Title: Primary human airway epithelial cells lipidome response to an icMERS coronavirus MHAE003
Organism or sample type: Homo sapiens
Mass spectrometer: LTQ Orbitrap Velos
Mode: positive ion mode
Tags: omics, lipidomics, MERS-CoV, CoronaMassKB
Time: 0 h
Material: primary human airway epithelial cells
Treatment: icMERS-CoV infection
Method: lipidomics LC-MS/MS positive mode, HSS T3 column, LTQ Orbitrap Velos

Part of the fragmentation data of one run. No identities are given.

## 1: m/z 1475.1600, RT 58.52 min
m/z 364.4450 -- 95, 610.8906 -- 23, 629.8055 -- 500, 630.9003 -- 1000, 631.8708 -- 591, 632.8058 -- 294, 633.4706 -- 23, 702.7753 -- 170, 703.8415 -- 219, 704.8676 -- 126, 705.9497 -- 72, 729.7970 -- 28, 747.8474 -- 75, 770.3059 -- 64, 771.0122 -- 379, 771.8858 -- 701, 772.8848 -- 651, 773.9807 -- 235, 993.1102 -- 51, 995.0807 -- 99, 996.2224 -- 75, 1439.7722 -- 26

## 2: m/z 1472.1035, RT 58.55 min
m/z 339.4194 -- 36, 364.4095 -- 70, 365.4426 -- 24, 561.8156 -- 28, 603.8723 -- 46, 604.8530 -- 24, 629.7540 -- 838, 630.7469 -- 1000, 631.6263 -- 26, 702.7907 -- 240, 703.8693 -- 180, 728.8805 -- 21, 729.8873 -- 21, 744.7693 -- 31, 745.8412 -- 20, 769.6317 -- 75, 770.7833 -- 754, 771.7815 -- 628, 877.5172 -- 11, 992.9955 -- 74, 994.2004 -- 156, 1020.1534 -- 12

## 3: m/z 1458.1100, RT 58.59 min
m/z 341.3369 -- 23, 390.4425 -- 451, 391.4391 -- 256, 392.4540 -- 100, 462.4597 -- 20, 464.5144 -- 17, 570.6971 -- 14, 587.7860 -- 104, 588.8019 -- 188, 589.8536 -- 60, 615.7460 -- 14, 710.7867 -- 22, 711.8644 -- 45, 728.7178 -- 706, 729.7963 -- 1000, 730.7587 -- 554, 753.7816 -- 16, 754.9417 -- 68, 977.0459 -- 40, 978.0679 -- 232, 979.1567 -- 229, 993.3589 -- 14

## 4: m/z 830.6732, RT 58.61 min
m/z 184.1642 -- 92, 185.1763 -- 25, 447.7328 -- 49, 465.8746 -- 32, 466.7146 -- 26, 492.5859 -- 26, 564.8741 -- 23, 575.7698 -- 65, 631.8101 -- 35, 645.8006 -- 283, 667.8735 -- 31, 669.1523 -- 24, 689.0107 -- 86, 689.9501 -- 1000, 714.1531 -- 32, 771.7965 -- 47, 772.8307 -- 156, 787.9816 -- 32, 794.9133 -- 22, 799.0000 -- 23, 813.1073 -- 166, 813.9366 -- 47

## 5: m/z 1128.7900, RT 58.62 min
m/z 290.3030 -- 640, 378.4311 -- 435, 467.0350 -- 240, 498.4308 -- 306, 522.6776 -- 207, 559.5540 -- 419, 637.6408 -- 283, 641.9355 -- 454, 668.8761 -- 204, 682.3929 -- 233, 788.1423 -- 304, 804.9485 -- 204, 862.6995 -- 577, 882.8197 -- 198, 966.1339 -- 387, 967.0066 -- 239, 982.9019 -- 187, 988.4452 -- 579, 991.1547 -- 655, 1092.9171 -- 515, 1111.1935 -- 1000, 1122.7965 -- 490

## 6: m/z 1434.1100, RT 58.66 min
m/z 339.8454 -- 158, 390.3707 -- 281, 391.3331 -- 304, 392.1758 -- 102, 563.7489 -- 463, 564.8888 -- 533, 589.8774 -- 119, 590.8322 -- 101, 591.7825 -- 95, 702.8499 -- 257, 703.8441 -- 562, 704.8456 -- 605, 705.8265 -- 806, 706.8693 -- 304, 728.7311 -- 282, 729.8190 -- 790, 730.8043 -- 1000, 731.9086 -- 333, 732.8096 -- 168, 953.2168 -- 146, 954.2689 -- 398, 955.1334 -- 554

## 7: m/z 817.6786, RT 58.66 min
m/z 184.1205 -- 956, 562.7971 -- 53, 631.7501 -- 97, 632.7844 -- 1000, 633.5585 -- 19, 634.1919 -- 13, 719.9408 -- 11, 799.9036 -- 128, 800.9519 -- 10

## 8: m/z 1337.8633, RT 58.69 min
m/z 298.0850 -- 125, 566.9540 -- 165, 567.6044 -- 449, 731.0861 -- 100, 768.2833 -- 157, 770.9858 -- 150, 772.2985 -- 668, 772.9720 -- 1000, 810.9496 -- 213, 888.5507 -- 118, 891.9786 -- 129, 928.8964 -- 92, 985.8265 -- 90, 1006.7201 -- 142, 1019.2823 -- 117, 1054.3015 -- 130, 1137.6915 -- 97, 1146.8298 -- 90, 1276.9941 -- 123, 1280.0603 -- 325, 1320.2510 -- 151, 1321.2061 -- 356

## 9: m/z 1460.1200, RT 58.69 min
m/z 340.3788 -- 60, 390.3994 -- 427, 391.3924 -- 259, 392.3631 -- 88, 588.7426 -- 133, 589.7870 -- 117, 591.7083 -- 134, 617.8005 -- 241, 702.8563 -- 105, 712.8368 -- 105, 713.8634 -- 51, 728.8376 -- 415, 729.8275 -- 563, 730.8206 -- 952, 731.8043 -- 1000, 732.8575 -- 367, 758.8127 -- 196, 978.3917 -- 98, 979.2092 -- 209, 980.2101 -- 338, 981.1453 -- 157, 1441.2401 -- 58

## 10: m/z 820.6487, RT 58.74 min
m/z 104.1070 -- 67, 124.9996 -- 29, 164.0082 -- 11, 184.0731 -- 1000, 185.0773 -- 32, 186.0776 -- 19, 255.2315 -- 502, 283.2630 -- 842, 311.2942 -- 500, 679.5577 -- 30, 820.6374 -- 68

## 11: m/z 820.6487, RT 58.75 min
m/z 184.2032 -- 326, 184.9842 -- 30, 284.3304 -- 79, 312.2882 -- 32, 415.6644 -- 25, 554.6069 -- 22, 565.7521 -- 23, 580.6620 -- 25, 628.0287 -- 21, 633.8159 -- 53, 634.9249 -- 67, 635.8490 -- 503, 640.9672 -- 21, 679.8085 -- 1000, 681.0242 -- 20, 760.8827 -- 52, 761.8832 -- 87, 762.9855 -- 195, 777.7587 -- 127, 801.9989 -- 24, 802.9712 -- 308, 803.8557 -- 43

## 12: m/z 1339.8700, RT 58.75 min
m/z 470.3735 -- 142, 674.3467 -- 119, 746.8958 -- 155, 770.9882 -- 205, 772.0725 -- 160, 772.9735 -- 723, 773.9528 -- 1000, 775.0436 -- 152, 862.7971 -- 177, 913.2461 -- 173, 990.9808 -- 136, 1018.0139 -- 130, 1042.9111 -- 274, 1057.8560 -- 120, 1118.7720 -- 350, 1133.9036 -- 184, 1158.3922 -- 141, 1197.6348 -- 128, 1282.2952 -- 462, 1309.5980 -- 225, 1313.9318 -- 137, 1318.7257 -- 153

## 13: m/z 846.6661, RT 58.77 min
m/z 104.1070 -- 452, 176.8977 -- 43, 184.0733 -- 1000, 198.1364 -- 45, 222.8483 -- 46, 226.0008 -- 42, 346.2725 -- 48, 353.0995 -- 54, 521.9081 -- 45, 558.1409 -- 48, 619.8300 -- 47, 661.6062 -- 98, 793.2814 -- 47, 810.1597 -- 44, 823.5305 -- 51, 846.6537 -- 157

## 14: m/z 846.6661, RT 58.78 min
m/z 184.1363 -- 32, 353.3941 -- 14, 484.9467 -- 12, 508.6037 -- 17, 564.7755 -- 13, 659.9237 -- 139, 660.9456 -- 121, 661.8567 -- 1000, 663.1921 -- 24, 664.1617 -- 13, 684.1150 -- 13, 705.8242 -- 46, 706.5726 -- 12, 728.7797 -- 11, 786.8441 -- 15, 788.8422 -- 396, 811.7207 -- 23, 828.2098 -- 16, 829.0386 -- 79

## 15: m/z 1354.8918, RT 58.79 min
m/z 411.9595 -- 41, 464.9535 -- 54, 502.2555 -- 32, 552.5892 -- 29, 567.0595 -- 35, 746.9352 -- 370, 747.8767 -- 85, 771.0868 -- 181, 772.0336 -- 64, 785.8912 -- 36, 788.0399 -- 168, 788.9918 -- 1000, 790.1469 -- 243, 910.3029 -- 91, 1078.2817 -- 31, 1113.1859 -- 252, 1149.7111 -- 34, 1245.3696 -- 69, 1268.3046 -- 37, 1283.8430 -- 66, 1323.2206 -- 39, 1335.3025 -- 165

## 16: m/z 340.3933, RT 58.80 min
m/z 95.0731 -- 508, 98.1375 -- 108, 121.1549 -- 343, 129.1452 -- 53, 137.1790 -- 70, 149.1842 -- 283, 150.1623 -- 292, 168.2044 -- 58, 196.2441 -- 101, 210.0921 -- 64, 265.3296 -- 1000, 267.1221 -- 171

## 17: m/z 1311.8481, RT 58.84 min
m/z 552.6151 -- 113, 566.8571 -- 269, 696.8983 -- 164, 723.0535 -- 168, 744.8113 -- 123, 745.8745 -- 102, 746.9890 -- 1000, 762.7858 -- 79, 767.7921 -- 68, 768.8010 -- 130, 789.9163 -- 124, 796.8207 -- 64, 826.7712 -- 190, 833.0959 -- 109, 947.1885 -- 109, 1099.2242 -- 74, 1160.9193 -- 147, 1221.0276 -- 256, 1226.1523 -- 81, 1248.0033 -- 82, 1269.4276 -- 87, 1294.0867 -- 83

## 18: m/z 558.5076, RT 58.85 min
m/z 286.2990 -- 25, 314.0597 -- 59, 329.7373 -- 11, 426.8769 -- 12, 427.7378 -- 33, 440.6737 -- 110, 441.7488 -- 125, 492.5138 -- 11, 499.5656 -- 23, 500.6519 -- 16, 502.7382 -- 11, 523.6949 -- 1000, 524.7366 -- 27, 530.7708 -- 25, 539.7614 -- 212, 540.9234 -- 392, 541.6870 -- 781, 543.8080 -- 18

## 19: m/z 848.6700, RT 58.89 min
m/z 185.1498 -- 116, 246.2823 -- 44, 293.3103 -- 44, 478.7114 -- 42, 504.5715 -- 49, 510.7331 -- 60, 568.0575 -- 96, 615.6574 -- 46, 660.8301 -- 45, 663.9536 -- 320, 664.6448 -- 42, 665.8390 -- 385, 707.8335 -- 95, 740.7782 -- 74, 762.8273 -- 56, 763.9346 -- 161, 788.7677 -- 352, 789.7605 -- 740, 790.9540 -- 1000, 815.7399 -- 41, 831.0092 -- 445, 831.9585 -- 154

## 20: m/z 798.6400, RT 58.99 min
m/z 184.1525 -- 703, 185.1554 -- 23, 508.5612 -- 14, 615.8376 -- 13, 655.8688 -- 74, 656.8199 -- 115, 657.8108 -- 1000, 739.7378 -- 28

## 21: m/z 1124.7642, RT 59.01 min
m/z 248.0062 -- 129, 433.2822 -- 350, 495.5552 -- 166, 504.5105 -- 337, 538.8267 -- 167, 602.2714 -- 376, 621.0706 -- 545, 637.6863 -- 1000, 638.7764 -- 902, 785.8810 -- 135, 799.0607 -- 354, 823.0989 -- 224, 854.3127 -- 306, 857.8839 -- 177, 884.8850 -- 303, 886.5023 -- 214, 903.9689 -- 114, 978.3967 -- 139, 1022.1610 -- 212, 1065.0864 -- 145, 1107.0471 -- 273, 1108.2365 -- 367

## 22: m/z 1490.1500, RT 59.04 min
m/z 579.8589 -- 73, 628.7542 -- 92, 629.9307 -- 257, 675.9318 -- 60, 720.8501 -- 152, 728.2854 -- 82, 728.9950 -- 179, 744.9227 -- 389, 746.9169 -- 728, 762.7416 -- 143, 770.8900 -- 67, 771.9995 -- 78, 772.9797 -- 84, 787.1566 -- 98, 788.9581 -- 1000, 920.6105 -- 50, 928.0813 -- 46, 1069.3287 -- 52, 1348.2428 -- 99, 1349.4561 -- 72, 1352.1255 -- 52, 1441.5370 -- 78

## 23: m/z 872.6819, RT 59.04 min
m/z 184.2032 -- 134, 505.9105 -- 19, 588.4724 -- 32, 590.6401 -- 21, 609.8055 -- 27, 617.8796 -- 67, 631.8884 -- 38, 685.9321 -- 55, 687.0490 -- 117, 687.8724 -- 1000, 723.7960 -- 21, 732.1135 -- 33, 751.7070 -- 23, 787.9846 -- 20, 812.8663 -- 118, 813.9575 -- 82, 814.9719 -- 489, 816.9873 -- 23, 828.4406 -- 39, 842.7693 -- 34, 855.0824 -- 229, 856.2732 -- 58

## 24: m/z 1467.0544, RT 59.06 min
m/z 631.7187 -- 119, 693.8906 -- 100, 707.8542 -- 120, 720.7830 -- 1000, 721.9368 -- 235, 723.4523 -- 136, 728.9880 -- 113, 735.0521 -- 355, 746.9310 -- 465, 747.9647 -- 167, 760.9879 -- 277, 775.0740 -- 96, 822.2290 -- 87, 836.9008 -- 76, 1102.2526 -- 209, 1319.2897 -- 74, 1325.2726 -- 81, 1405.4535 -- 68, 1407.6556 -- 78, 1408.4330 -- 100, 1448.5095 -- 136, 1454.1672 -- 131

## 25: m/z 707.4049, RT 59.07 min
m/z 184.1168 -- 544, 184.9818 -- 71, 322.1410 -- 519, 323.0018 -- 22, 350.1453 -- 34, 352.2981 -- 24, 366.4262 -- 73, 371.2379 -- 43, 467.4811 -- 59, 563.7352 -- 59, 564.7993 -- 131, 565.7609 -- 830, 566.7784 -- 226, 587.7927 -- 185, 609.7322 -- 301, 647.6459 -- 48, 648.7806 -- 28, 651.7410 -- 29, 661.7432 -- 53, 688.8220 -- 160, 689.9764 -- 446, 690.5999 -- 1000

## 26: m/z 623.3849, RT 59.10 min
m/z 399.1359 -- 59, 455.1979 -- 382, 511.2608 -- 1000, 567.3231 -- 161

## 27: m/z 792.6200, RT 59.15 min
m/z 104.1071 -- 11, 120.9662 -- 65, 124.9999 -- 29, 127.0043 -- 11, 146.9819 -- 21, 164.0083 -- 119, 184.0733 -- 1000, 185.0770 -- 400, 186.0776 -- 406, 187.0812 -- 82, 341.3050 -- 28, 465.2372 -- 11, 629.5494 -- 71, 651.5322 -- 236, 733.5155 -- 11, 749.5097 -- 28

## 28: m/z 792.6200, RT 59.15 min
m/z 184.1707 -- 317, 185.1389 -- 163, 186.1640 -- 187, 187.1984 -- 45, 526.5769 -- 11, 605.8736 -- 12, 607.8325 -- 17, 629.8400 -- 16, 651.7883 -- 940, 652.7072 -- 27, 669.8333 -- 70, 733.8708 -- 186, 749.7872 -- 1000

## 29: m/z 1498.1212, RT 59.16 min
m/z 390.3942 -- 67, 462.5471 -- 12, 587.8426 -- 40, 629.7931 -- 991, 630.5849 -- 48, 655.9150 -- 29, 710.9415 -- 24, 728.0482 -- 39, 728.7794 -- 420, 769.4377 -- 35, 770.8372 -- 1000, 796.9782 -- 33, 993.1506 -- 83, 1018.5787 -- 26, 1019.2966 -- 107, 1357.6140 -- 15

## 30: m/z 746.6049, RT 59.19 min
m/z 184.0942 -- 1000, 605.7814 -- 608

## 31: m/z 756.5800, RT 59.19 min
m/z 146.9817 -- 95, 184.0730 -- 1000, 226.1456 -- 57, 226.9205 -- 59, 326.6873 -- 56, 365.3045 -- 578, 366.3082 -- 956, 367.3109 -- 529, 390.2731 -- 117, 391.2809 -- 223, 404.1198 -- 65, 480.5251 -- 52, 551.6781 -- 63, 681.9183 -- 64, 727.9198 -- 63, 728.8988 -- 76, 750.9564 -- 63

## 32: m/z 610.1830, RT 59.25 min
m/z 149.0449 -- 238, 167.0554 -- 86, 221.0842 -- 342, 225.0429 -- 38, 239.0948 -- 208, 266.9986 -- 25, 268.9790 -- 20, 281.0513 -- 161, 283.2632 -- 16, 285.0097 -- 494, 299.0618 -- 303, 326.9639 -- 11, 339.0381 -- 14, 344.9765 -- 88, 355.0699 -- 1000, 359.0280 -- 16, 373.0796 -- 23, 400.9847 -- 134, 415.0366 -- 101, 418.9955 -- 116, 489.0551 -- 14

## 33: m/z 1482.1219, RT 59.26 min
m/z 390.4269 -- 438, 416.4542 -- 30, 462.4855 -- 24, 488.5151 -- 45, 587.7690 -- 59, 613.8589 -- 192, 710.9161 -- 54, 720.9211 -- 54, 727.0173 -- 25, 728.8135 -- 770, 729.9336 -- 72, 730.9679 -- 24, 736.9906 -- 65, 753.0383 -- 38, 753.9089 -- 148, 754.7914 -- 1000, 762.8578 -- 52, 779.8540 -- 27, 977.1372 -- 358, 1002.8882 -- 123, 1005.2648 -- 29, 1341.3497 -- 30

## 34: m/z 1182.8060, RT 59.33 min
m/z 311.3559 -- 107, 312.3194 -- 84, 473.8203 -- 68, 492.5801 -- 163, 535.3815 -- 85, 644.8187 -- 87, 696.8495 -- 396, 813.7695 -- 344, 840.9225 -- 94, 859.0043 -- 347, 880.1309 -- 131, 899.0366 -- 78, 944.2386 -- 73, 985.2231 -- 136, 1021.1464 -- 730, 1107.0856 -- 120, 1119.5491 -- 71, 1124.9541 -- 106, 1129.1550 -- 107, 1137.4879 -- 108, 1152.7915 -- 116, 1165.3219 -- 1000

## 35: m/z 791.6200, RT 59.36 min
m/z 104.1073 -- 12, 125.0001 -- 31, 184.0733 -- 1000, 185.0770 -- 324, 186.0777 -- 212, 187.0812 -- 25

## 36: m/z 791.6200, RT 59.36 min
m/z 184.1389 -- 1000, 185.0993 -- 423, 186.1241 -- 282, 187.2024 -- 36, 526.7423 -- 31, 606.8606 -- 125, 774.0156 -- 10

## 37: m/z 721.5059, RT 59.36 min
m/z 184.1848 -- 1000, 185.1484 -- 172, 186.1058 -- 45, 280.7119 -- 16, 482.4254 -- 26, 559.8477 -- 19, 579.8654 -- 57, 580.8289 -- 348, 581.8202 -- 237, 598.8090 -- 16, 602.8214 -- 21, 605.7209 -- 23, 622.9049 -- 16, 650.0393 -- 33, 662.3929 -- 23, 663.7642 -- 344, 676.8419 -- 60, 677.7361 -- 20, 679.7651 -- 28, 704.0101 -- 35, 704.9429 -- 54, 705.9324 -- 68

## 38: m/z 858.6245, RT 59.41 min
m/z 195.1557 -- 118, 196.2417 -- 1000, 197.0195 -- 22, 246.2583 -- 48, 603.8083 -- 33, 673.9225 -- 302, 718.0326 -- 16, 800.1086 -- 10, 841.0054 -- 19

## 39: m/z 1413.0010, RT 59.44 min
m/z 582.9249 -- 161, 624.5439 -- 166, 721.3762 -- 171, 790.9801 -- 379, 815.8518 -- 539, 849.9299 -- 176, 854.1592 -- 246, 938.3368 -- 177, 943.8265 -- 244, 961.7841 -- 720, 962.6261 -- 1000, 985.7148 -- 170, 1024.3009 -- 390, 1114.1583 -- 274, 1119.1891 -- 249, 1140.0536 -- 351, 1141.2406 -- 518, 1296.6566 -- 267, 1299.0427 -- 223, 1326.2543 -- 205, 1353.3223 -- 167, 1379.4337 -- 203

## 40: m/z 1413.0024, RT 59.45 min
m/z 289.0738 -- 374, 333.2889 -- 244, 385.2642 -- 358, 463.2514 -- 229, 464.3322 -- 162, 560.5376 -- 241, 562.2761 -- 256, 573.0364 -- 166, 577.7017 -- 190, 624.5066 -- 418, 704.0414 -- 217, 766.4725 -- 289, 772.8019 -- 198, 1073.7382 -- 1000, 1137.1571 -- 261, 1147.8619 -- 755, 1180.8425 -- 324, 1274.2723 -- 153, 1286.2537 -- 235, 1306.5742 -- 178, 1333.7589 -- 165, 1377.3285 -- 296

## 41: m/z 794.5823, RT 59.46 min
m/z 120.9661 -- 97, 150.8152 -- 65, 164.0073 -- 110, 184.0733 -- 1000, 185.0749 -- 82, 204.0822 -- 59, 204.8428 -- 63, 215.8858 -- 64, 289.3184 -- 62, 290.1688 -- 64, 326.3124 -- 71, 415.7507 -- 74, 512.1925 -- 70, 551.3145 -- 86, 643.9841 -- 67, 653.5345 -- 163, 735.5323 -- 105

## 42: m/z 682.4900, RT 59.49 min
m/z 190.1914 -- 56, 228.9227 -- 123, 335.3409 -- 52, 350.3152 -- 51, 373.4604 -- 297, 393.1180 -- 55, 404.4056 -- 51, 426.1494 -- 55, 511.5192 -- 81, 565.0956 -- 72, 618.2628 -- 72, 624.6756 -- 72, 626.6608 -- 86, 630.8365 -- 66, 638.4930 -- 37, 645.9495 -- 189, 647.8679 -- 130, 648.9082 -- 72, 660.7516 -- 58, 664.9493 -- 525, 665.7220 -- 1000, 666.6245 -- 228

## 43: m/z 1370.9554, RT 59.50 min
m/z 410.9292 -- 108, 458.9184 -- 64, 470.6767 -- 85, 488.7899 -- 161, 571.5646 -- 69, 605.4683 -- 57, 642.6017 -- 60, 781.5385 -- 71, 790.9667 -- 185, 853.9678 -- 72, 948.5983 -- 59, 984.1387 -- 65, 1011.7899 -- 148, 1095.4579 -- 98, 1103.7538 -- 88, 1178.0643 -- 71, 1189.1521 -- 70, 1197.6580 -- 114, 1212.0941 -- 84, 1214.8248 -- 185, 1242.4082 -- 58, 1309.8358 -- 1000

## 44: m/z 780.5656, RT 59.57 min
m/z 112.0300 -- 56, 116.1070 -- 397, 117.1104 -- 108, 118.1226 -- 1000, 125.0445 -- 55, 166.1409 -- 57, 208.1738 -- 64, 208.1908 -- 63, 351.8130 -- 80, 361.9577 -- 72, 390.3101 -- 73, 391.3099 -- 88, 495.2457 -- 121, 496.2544 -- 139, 551.3148 -- 114, 552.0396 -- 69, 552.3352 -- 71, 606.3763 -- 75, 607.4041 -- 80

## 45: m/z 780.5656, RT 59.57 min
m/z 203.2527 -- 31, 294.7095 -- 30, 390.4703 -- 764, 393.4281 -- 112, 417.4951 -- 50, 420.5147 -- 112, 512.6570 -- 75, 514.4557 -- 52, 600.8601 -- 51, 631.7137 -- 55, 638.9394 -- 150, 639.8538 -- 1000, 663.8173 -- 210, 664.7443 -- 43, 665.6532 -- 98, 675.7119 -- 52, 700.0748 -- 46, 721.7571 -- 59, 722.8285 -- 134, 746.0265 -- 36, 761.9291 -- 264, 762.8506 -- 548

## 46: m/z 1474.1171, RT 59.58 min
m/z 364.4499 -- 56, 390.4604 -- 37, 587.8987 -- 47, 605.8237 -- 1000, 606.7157 -- 27, 710.8261 -- 33, 727.8653 -- 22, 728.8062 -- 461, 729.8087 -- 11, 746.7372 -- 681, 747.8235 -- 15, 772.8973 -- 10, 968.3997 -- 15, 969.2512 -- 66, 994.3903 -- 12, 995.0977 -- 41, 997.1844 -- 45, 1333.4009 -- 27

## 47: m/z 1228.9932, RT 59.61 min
m/z 288.7540 -- 139, 346.1619 -- 172, 360.3986 -- 142, 472.7200 -- 203, 507.4305 -- 137, 544.2081 -- 135, 547.7225 -- 433, 606.9478 -- 286, 746.3759 -- 127, 811.0516 -- 169, 979.5396 -- 151, 990.1644 -- 172, 1006.0889 -- 196, 1013.3036 -- 272, 1024.6417 -- 123, 1058.8450 -- 103, 1097.6417 -- 123, 1143.5018 -- 1000, 1148.1078 -- 136, 1149.8132 -- 139, 1182.2498 -- 312, 1190.3818 -- 116

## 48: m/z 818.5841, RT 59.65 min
m/z 185.1635 -- 27, 186.1590 -- 51, 285.9279 -- 13, 505.6755 -- 11, 563.8864 -- 12, 607.6382 -- 37, 631.9410 -- 23, 632.8011 -- 46, 633.8193 -- 1000, 634.6765 -- 12, 636.3196 -- 18, 661.6975 -- 17, 663.6531 -- 991, 664.4537 -- 38, 666.3422 -- 19, 678.0234 -- 67, 720.9691 -- 10, 759.8491 -- 39, 762.0247 -- 10, 775.7594 -- 30

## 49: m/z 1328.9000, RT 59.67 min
m/z 384.3676 -- 119, 492.7661 -- 50, 495.5608 -- 54, 496.5088 -- 118, 497.5013 -- 70, 498.5290 -- 89, 553.6502 -- 222, 572.1016 -- 42, 608.7765 -- 165, 609.7285 -- 378, 610.6295 -- 172, 663.7541 -- 215, 664.7675 -- 573, 665.8368 -- 1000, 666.7600 -- 97, 780.2727 -- 82, 788.8385 -- 303, 838.5701 -- 59, 1000.3046 -- 43, 1066.8936 -- 63, 1159.7032 -- 51, 1302.4615 -- 85

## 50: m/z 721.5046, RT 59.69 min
m/z 130.9264 -- 84, 184.2175 -- 729, 185.1159 -- 389, 271.8912 -- 113, 305.9200 -- 168, 312.6835 -- 49, 338.1197 -- 90, 346.8471 -- 63, 372.3682 -- 86, 491.7246 -- 91, 494.5850 -- 75, 497.5388 -- 85, 558.3991 -- 92, 580.0607 -- 257, 580.8009 -- 1000, 622.6747 -- 87, 647.7548 -- 375, 661.0171 -- 156, 663.7594 -- 315, 664.9308 -- 265, 665.7913 -- 332, 712.7671 -- 112

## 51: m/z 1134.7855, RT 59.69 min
m/z 308.9217 -- 83, 413.7680 -- 84, 441.2043 -- 148, 453.9241 -- 95, 480.0272 -- 104, 486.4584 -- 93, 497.3030 -- 97, 502.9529 -- 93, 549.9061 -- 133, 560.4549 -- 88, 562.8198 -- 88, 638.1886 -- 86, 648.0501 -- 340, 648.9200 -- 196, 832.1521 -- 302, 973.0536 -- 859, 1025.6665 -- 140, 1051.1532 -- 154, 1085.0347 -- 354, 1099.1132 -- 122, 1117.2233 -- 1000, 1122.3313 -- 146

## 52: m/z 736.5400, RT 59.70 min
m/z 106.9420 -- 41, 113.0595 -- 38, 184.0732 -- 658, 185.0762 -- 146, 186.0111 -- 39, 204.8780 -- 41, 227.2009 -- 75, 266.2841 -- 1000, 283.2855 -- 41, 292.2998 -- 848, 399.1845 -- 38, 439.1843 -- 50, 467.1307 -- 42, 495.2613 -- 126, 549.8783 -- 39, 551.3377 -- 84, 552.3308 -- 98, 606.5238 -- 61, 607.3934 -- 148, 608.3868 -- 76, 613.4776 -- 47, 663.2536 -- 42

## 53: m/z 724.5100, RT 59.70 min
m/z 359.4094 -- 42, 362.0541 -- 31, 386.3626 -- 81, 458.5360 -- 44, 574.8278 -- 34, 583.5494 -- 36, 601.0603 -- 65, 605.7367 -- 31, 606.8793 -- 33, 607.6878 -- 58, 611.6133 -- 40, 662.9226 -- 32, 663.6470 -- 236, 664.6674 -- 844, 665.6490 -- 683, 667.6675 -- 58, 681.1674 -- 85, 681.7771 -- 1000, 689.1129 -- 44, 706.1615 -- 192, 706.8796 -- 123, 707.9286 -- 60

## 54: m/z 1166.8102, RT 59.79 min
m/z 296.8402 -- 150, 312.2642 -- 157, 521.5300 -- 178, 576.6210 -- 132, 579.8373 -- 143, 583.6979 -- 259, 586.8699 -- 65, 598.5475 -- 124, 604.9772 -- 181, 663.0335 -- 114, 680.9133 -- 1000, 744.2302 -- 70, 766.9298 -- 140, 803.8813 -- 85, 826.7448 -- 105, 925.4142 -- 62, 1005.1158 -- 216, 1053.9666 -- 163, 1074.5192 -- 96, 1091.2511 -- 321, 1149.3040 -- 150, 1155.1475 -- 94

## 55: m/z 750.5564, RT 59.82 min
m/z 184.2268 -- 44, 185.1946 -- 64, 386.4671 -- 51, 434.1834 -- 29, 446.1379 -- 25, 449.4538 -- 31, 464.4876 -- 67, 480.4886 -- 55, 605.0492 -- 68, 606.6902 -- 86, 607.8689 -- 920, 608.8645 -- 313, 609.8464 -- 1000, 626.7968 -- 35, 627.7513 -- 54, 663.7677 -- 898, 666.6808 -- 118, 675.9756 -- 60, 692.9769 -- 70, 707.7274 -- 708, 732.9480 -- 90, 735.7218 -- 38

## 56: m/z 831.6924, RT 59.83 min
m/z 184.0884 -- 1000, 646.9312 -- 13, 773.8159 -- 37, 813.9545 -- 105

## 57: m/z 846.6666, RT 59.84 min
m/z 464.5197 -- 19, 507.7000 -- 29, 508.6566 -- 16, 562.8829 -- 13, 564.5143 -- 13, 589.8279 -- 14, 590.8300 -- 53, 591.8153 -- 111, 601.8660 -- 14, 603.7637 -- 12, 659.8961 -- 104, 661.0375 -- 175, 661.8600 -- 1000, 662.6715 -- 60, 668.0225 -- 14, 705.7765 -- 17, 727.8761 -- 10, 788.1028 -- 27, 788.9078 -- 287, 815.0480 -- 18, 829.0791 -- 73, 833.5298 -- 23

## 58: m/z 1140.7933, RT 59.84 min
m/z 282.2719 -- 187, 443.2499 -- 90, 509.0688 -- 60, 563.5686 -- 197, 574.6955 -- 74, 579.7666 -- 123, 636.8098 -- 287, 654.9650 -- 667, 666.3661 -- 77, 716.2573 -- 146, 733.0211 -- 175, 804.0891 -- 93, 817.2352 -- 375, 850.2688 -- 123, 898.0247 -- 431, 978.9803 -- 1000, 1001.9720 -- 129, 1020.9568 -- 106, 1060.5833 -- 156, 1098.3456 -- 108, 1123.1967 -- 392, 1124.3253 -- 196

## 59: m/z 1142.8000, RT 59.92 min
m/z 312.3591 -- 182, 355.4296 -- 188, 413.2990 -- 153, 539.6248 -- 269, 546.2114 -- 150, 607.7682 -- 116, 611.9894 -- 103, 638.9506 -- 846, 640.8141 -- 118, 644.8029 -- 490, 654.8901 -- 608, 656.6021 -- 986, 659.8717 -- 255, 732.2670 -- 251, 798.3638 -- 122, 819.1354 -- 462, 954.3051 -- 155, 980.8682 -- 1000, 1062.2469 -- 175, 1072.1635 -- 121, 1084.4148 -- 189, 1130.2496 -- 115

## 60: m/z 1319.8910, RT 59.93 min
m/z 408.3900 -- 145, 575.7841 -- 169, 630.9224 -- 1000, 732.6317 -- 179, 793.8666 -- 196, 841.9905 -- 188, 917.8231 -- 190, 918.9093 -- 154, 1008.2152 -- 339, 1029.3947 -- 307, 1085.1643 -- 240, 1158.4729 -- 167, 1184.0331 -- 355, 1194.5442 -- 585, 1205.7482 -- 143, 1218.6625 -- 154, 1261.4205 -- 916, 1277.4602 -- 146, 1301.2053 -- 215, 1302.3085 -- 636, 1303.0033 -- 478, 1308.2517 -- 174
